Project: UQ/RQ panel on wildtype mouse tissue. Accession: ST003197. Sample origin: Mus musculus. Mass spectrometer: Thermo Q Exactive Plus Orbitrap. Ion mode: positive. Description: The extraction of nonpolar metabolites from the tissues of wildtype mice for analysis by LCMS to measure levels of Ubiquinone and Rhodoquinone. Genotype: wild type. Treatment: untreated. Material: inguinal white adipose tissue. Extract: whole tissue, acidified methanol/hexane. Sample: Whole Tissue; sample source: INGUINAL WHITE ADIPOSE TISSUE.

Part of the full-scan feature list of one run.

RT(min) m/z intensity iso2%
6.18 668.6 1.5e5 -
6.20 851.7 6.7e4 -
6.21 943.7 4.2e5 -
6.21 927.7 2.7e5 27
6.21 969.7 2.4e5 -
6.21 953.8 1.6e5 -
6.21 948.8 1.1e5 -
6.21 612.6 5.2e4 -
6.23 852.7 8.2e4 -
6.23 874.8 6.7e4 -
6.24 872.8 4.1e5 -
6.24 612.6 5.6e4 -
6.27 898.8 6.0e5 28
6.27 903.7 5.5e5 21
6.27 874.8 1.4e5 -
6.28 919.7 9.8e5 -
6.28 601.5 1.8e5 -
6.29 846.8 3.3e5 20
6.29 852.7 1.8e5 -
6.29 841.7 6.7e4 -
6.30 872.8 6.7e5 24
6.31 855.8 7.0e4 -
6.32 893.7 1.0e6 -
6.32 867.7 4.9e5 -
6.32 846.8 3.1e5 -
6.32 663.5 1.9e5 -
6.32 602.5 5.3e4 -
6.33 878.7 3.9e5 -
6.33 851.7 3.2e5 -
6.35 668.6 8.3e4 -
6.36 638.6 5.3e4 -
6.37 877.7 6.4e5 -
6.37 894.7 5.4e5 -
6.37 841.7 1.3e5 26
6.37 825.7 9.6e4 16
6.37 820.7 8.7e4 21
6.37 853.7 6.9e4 -
6.38 685.4 5.7e4 -
6.40 668.6 1.1e5 -
6.43 638.6 8.5e4 -
6.44 610.6 5.5e4 -
6.46 668.6 1.4e5 -
6.47 925.8 6.0e4 -
6.49 971.7 7.8e4 -
6.49 612.6 5.8e4 -
6.49 955.8 5.6e4 -
6.49 697.7 5.2e4 -
6.49 905.7 5.0e4 -
6.50 945.7 1.9e5 -
6.50 638.6 9.8e4 -
6.50 685.4 7.7e4 19
6.50 610.6 6.1e4 -
6.51 925.8 6.2e4 -
6.52 929.8 1.2e5 -
6.55 908.7 1.4e5 -
6.55 933.7 9.3e4 -
6.55 860.8 5.6e4 -
6.55 880.6 5.1e4 -
6.56 612.6 5.8e4 -
6.58 886.8 7.2e4 -
6.59 907.7 2.2e5 -
6.59 891.7 1.8e5 -
6.59 860.8 8.1e4 28
6.59 612.6 5.9e4 -
6.60 881.7 2.2e5 -
6.60 865.7 1.7e5 -
6.60 639.6 5.5e4 -
6.61 855.7 8.5e4 -
6.62 668.6 1.6e5 -
6.62 839.7 6.8e4 -
6.64 638.6 1.3e5 -
6.65 669.6 8.3e4 -
6.67 696.7 1.6e5 13
6.67 900.8 9.9e4 -
6.67 666.6 7.8e4 -
6.70 603.5 8.3e4 -
6.71 874.8 2.0e5 22
6.72 601.5 9.7e4 -
6.75 603.5 1.0e5 14
6.75 947.7 6.8e4 -
6.76 921.7 8.9e5 -
6.76 905.8 5.3e5 -
6.76 900.8 4.1e5 24
6.78 601.5 1.7e5 -
6.78 663.5 1.6e5 -
6.78 834.2 1.3e5 -
6.78 603.5 1.1e5 -
6.78 612.6 5.9e4 -
6.79 895.7 1.1e6 27
6.79 853.7 1.6e5 -
6.81 874.8 5.1e5 22
6.82 879.8 6.4e5 21
6.84 832.2 3.3e5 -
6.84 834.2 2.2e5 28
6.85 848.8 1.9e5 19
6.86 869.7 4.0e5 27
6.89 853.7 3.2e5 18
6.90 827.7 7.4e4 15
6.91 843.7 7.8e4 20
6.92 612.6 5.7e4 -
6.93 827.7 6.0e4 18
6.98 685.4 6.6e4 -
6.98 915.7 6.1e4 -
6.98 612.6 6.0e4 -
7.06 612.6 5.4e4 -
7.08 879.8 6.6e4 -
7.09 909.7 2.5e5 -
7.09 685.4 6.8e4 -
7.10 680.5 5.3e4 -
7.12 888.8 5.1e4 -
7.15 883.7 1.4e5 -
7.20 685.4 6.7e4 -
7.20 915.7 5.9e4 -
7.21 612.6 6.0e4 -
7.25 612.6 5.4e4 -
7.26 663.5 1.2e5 -
7.31 612.6 6.1e4 -
7.32 915.7 5.2e4 -
7.33 923.7 5.1e5 29
7.33 603.5 1.4e5 -
7.33 949.8 9.1e4 -
7.33 678.5 6.9e4 -
7.34 876.8 1.1e5 -
7.35 907.8 3.7e5 -
7.35 902.8 2.2e5 24
7.36 604.5 5.8e4 -
7.38 876.8 1.8e5 -
7.41 897.7 4.5e5 27
7.41 876.8 2.1e5 21
7.44 881.8 3.9e5 -
7.44 877.8 1.2e5 -
7.48 877.8 7.5e4 -
7.49 850.8 5.8e4 -
7.53 871.7 1.6e5 27
7.53 855.8 1.3e5 -
7.62 881.8 5.8e4 -
7.71 685.4 5.5e4 -
7.76 612.6 5.5e4 -
7.77 680.5 6.0e4 -
7.88 685.5 5.0e4 -
7.89 615.6 5.2e4 -
7.99 663.5 1.3e5 -
7.99 612.6 6.9e4 -
7.99 915.7 6.3e4 -
7.99 886.7 5.2e4 -
7.99 625.4 5.2e4 21
8.00 883.7 1.1e5 -
8.01 603.5 7.7e4 -
8.01 685.4 6.2e4 -
8.02 603.5 6.8e4 -
8.03 603.5 6.2e4 -
8.04 685.4 5.5e4 -
8.06 612.6 5.9e4 -
8.07 907.3 1.3e5 -
8.09 685.4 5.5e4 -
8.10 906.3 1.4e5 -
8.10 909.3 6.3e4 -
8.10 612.6 5.8e4 -
8.10 951.8 4.9e4 -
8.10 915.7 5.8e4 -
8.10 620.4 4.9e4 -
8.11 685.4 5.6e4 -
8.11 612.6 5.9e4 -
8.12 603.5 7.4e4 -
8.17 685.4 5.2e4 -
8.17 603.5 6.9e4 -
8.17 612.6 6.5e4 -
8.18 679.5 5.0e4 -
8.18 685.4 4.9e4 -
8.18 680.5 7.7e4 -
8.20 680.5 7.4e4 -
8.20 603.5 7.2e4 -
8.20 612.6 6.0e4 -
8.21 685.4 5.1e4 -
8.21 925.8 1.2e5 -
8.21 909.8 5.5e4 -
8.22 615.6 5.3e4 -
8.25 612.6 4.9e4 -
8.25 685.4 5.7e4 -
8.28 612.6 5.7e4 -
8.29 685.4 5.0e4 -
8.31 615.6 5.2e4 -
8.32 899.8 5.7e4 -
8.32 685.4 5.8e4 -
8.33 680.5 5.6e4 -
8.33 612.6 5.6e4 -
8.36 680.5 6.3e4 -
8.36 615.6 5.1e4 -
8.36 612.6 6.5e4 -
8.36 685.5 5.9e4 -
8.39 685.4 6.0e4 -
8.39 612.6 5.7e4 -
8.40 603.5 7.0e4 -
8.40 612.6 6.3e4 17
8.44 612.6 5.9e4 -
8.45 612.6 7.2e4 -
8.45 603.5 7.1e4 -
8.45 685.4 6.0e4 -
8.45 915.7 5.2e4 -
8.46 680.5 6.1e4 -
8.48 915.7 5.8e4 -
8.48 615.6 5.3e4 -
8.49 603.5 6.0e4 -
8.49 685.4 5.5e4 -
8.49 612.6 6.4e4 -
8.51 603.5 6.9e4 -
8.51 685.4 6.0e4 -
8.52 612.6 5.7e4 -
8.53 685.4 5.2e4 -
8.54 612.6 5.0e4 -
8.57 612.6 7.1e4 20
8.57 915.7 6.2e4 -
8.57 615.6 5.7e4 -
8.58 612.6 4.9e4 -
8.59 680.5 5.3e4 -
8.59 612.6 5.5e4 -
8.62 612.6 6.9e4 -
8.65 615.6 5.1e4 -
8.65 620.4 5.1e4 -
8.66 680.5 5.9e4 -
8.67 603.5 7.2e4 -
8.67 612.6 7.1e4 -
8.70 603.5 5.7e4 -
8.71 615.6 5.5e4 -
8.72 615.6 5.0e4 -
8.74 612.6 5.3e4 -
8.75 615.6 5.2e4 -
8.76 915.7 5.1e4 -
8.76 612.6 5.5e4 -
8.77 685.4 5.7e4 -
8.78 612.6 5.8e4 -
8.78 603.5 5.5e4 -
8.79 612.6 6.7e4 -
8.79 603.5 6.6e4 -
8.81 615.6 5.2e4 -
8.84 603.5 5.5e4 -
8.85 615.6 4.9e4 -
8.85 915.7 5.2e4 -
8.86 612.6 6.0e4 -
8.89 612.6 6.5e4 -
8.91 603.5 5.6e4 -
8.93 612.6 5.1e4 -
8.94 612.6 5.1e4 -
8.96 612.6 5.8e4 -
8.98 612.6 6.9e4 -
8.99 615.6 5.3e4 -
9.01 615.6 5.2e4 -
9.03 615.6 5.6e4 -
9.05 612.6 7.2e4 19
9.05 603.5 6.4e4 -
9.05 915.7 6.2e4 -
9.05 685.4 5.7e4 -
9.08 603.5 6.0e4 -
9.08 680.5 5.4e4 -
9.09 612.6 6.0e4 -
9.10 869.7 1.0e5 -
9.10 612.6 6.5e4 -
9.10 603.5 6.5e4 -
9.11 612.6 5.8e4 -
9.12 612.6 5.5e4 -
9.15 612.6 6.2e4 -
9.17 615.6 5.1e4 11
9.18 685.4 6.1e4 -
9.24 915.7 4.9e4 -
9.25 612.6 5.4e4 22
9.25 685.4 5.3e4 -
9.31 612.6 5.8e4 -
9.31 615.6 5.1e4 -
9.33 615.6 5.4e4 -
9.34 915.7 5.1e4 -
9.34 612.6 6.0e4 -
9.38 612.6 5.9e4 -
9.39 603.5 6.0e4 -
9.39 612.6 6.0e4 -
9.40 615.6 5.4e4 -
9.41 612.6 4.9e4 -
9.44 612.6 5.5e4 -
9.45 680.5 5.4e4 -
9.46 603.5 6.4e4 -
9.46 615.6 5.8e4 -
9.46 612.6 5.4e4 -
9.55 612.6 6.3e4 -
9.55 615.6 4.9e4 -
9.56 685.4 6.0e4 -
9.58 612.6 5.9e4 -
9.58 603.5 6.5e4 -
9.60 663.5 1.0e5 -
9.63 680.5 5.1e4 -
9.65 612.6 5.8e4 -
9.68 603.5 5.7e4 -
9.69 603.5 6.2e4 -
9.69 612.6 5.2e4 -
9.69 615.6 6.8e4 -
9.70 615.6 5.4e4 -
9.71 893.7 8.1e4 -
9.72 632.8 5.1e4 -
9.74 603.6 4.9e4 -
9.76 760.6 4.9e4 -
9.78 605.5 5.0e4 -
